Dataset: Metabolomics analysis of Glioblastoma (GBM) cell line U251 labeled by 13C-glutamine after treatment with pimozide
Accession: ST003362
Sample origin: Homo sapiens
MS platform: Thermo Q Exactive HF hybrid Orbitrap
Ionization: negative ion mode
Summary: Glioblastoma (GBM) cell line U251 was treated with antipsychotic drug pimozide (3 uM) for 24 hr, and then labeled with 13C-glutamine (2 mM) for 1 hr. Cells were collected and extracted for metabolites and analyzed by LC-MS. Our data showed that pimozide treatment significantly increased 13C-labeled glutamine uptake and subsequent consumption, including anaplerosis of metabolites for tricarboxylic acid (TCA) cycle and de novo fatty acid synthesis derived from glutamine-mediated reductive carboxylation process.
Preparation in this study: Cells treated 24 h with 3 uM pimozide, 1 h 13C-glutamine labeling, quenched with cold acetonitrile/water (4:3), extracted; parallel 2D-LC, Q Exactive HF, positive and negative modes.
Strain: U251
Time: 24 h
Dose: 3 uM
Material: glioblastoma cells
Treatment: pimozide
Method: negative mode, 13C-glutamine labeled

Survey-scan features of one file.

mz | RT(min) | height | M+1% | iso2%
333.799 | 6.66 | 4.3e5 | - | -
156.866 | 6.66 | 3.7e5 | - | -
228.010 | 6.66 | 3.7e5 | - | -
297.822 | 6.66 | 3.3e5 | - | -
129.039 | 6.66 | 3.2e5 | - | -
152.047 | 6.66 | 3.2e5 | - | -
299.819 | 6.66 | 2.9e5 | - | -
289.907 | 6.66 | 2.1e5 | - | -
260.965 | 6.66 | 1.7e6 | - | -
178.054 | 6.66 | 1.3e6 | - | -
287.052 | 6.66 | 1.2e6 | - | -
224.989 | 6.66 | 1.1e6 | - | -
278.054 | 6.66 | 1.1e6 | - | -
180.067 | 6.66 | 7.3e5 | - | -
262.962 | 6.66 | 7.0e5 | - | -
190.018 | 6.66 | 5.0e5 | 23 | -
112.040 | 6.66 | 4.7e5 | - | -
335.796 | 6.66 | 4.1e5 | - | -
280.051 | 6.66 | 4.1e5 | - | -
114.020 | 6.66 | 3.5e5 | - | -
162.041 | 6.66 | 2.9e5 | - | -
114.056 | 6.66 | 2.9e5 | - | -
304.962 | 6.66 | 2.7e5 | - | -
191.105 | 6.66 | 2.7e5 | - | -
105.038 | 6.66 | 2.6e5 | - | -
88.040 | 6.66 | 2.6e5 | - | -
158.046 | 6.66 | 2.3e5 | - | -
160.062 | 6.66 | 2.3e5 | - | -
176.837 | 6.66 | 1.6e6 | - | -
226.985 | 6.66 | 1.5e6 | 7 | -
147.030 | 6.66 | 1.4e6 | - | -
116.928 | 6.66 | 8.6e5 | - | -
142.051 | 6.66 | 8.5e5 | - | -
75.009 | 6.66 | 8.4e5 | - | -
175.840 | 6.66 | 5.7e5 | - | -
177.051 | 6.66 | 4.6e5 | - | -
129.019 | 6.66 | 4.2e5 | - | -
202.802 | 6.66 | 4.2e5 | - | -
147.068 | 6.66 | 3.2e5 | - | -
168.991 | 6.66 | 2.8e5 | - | -
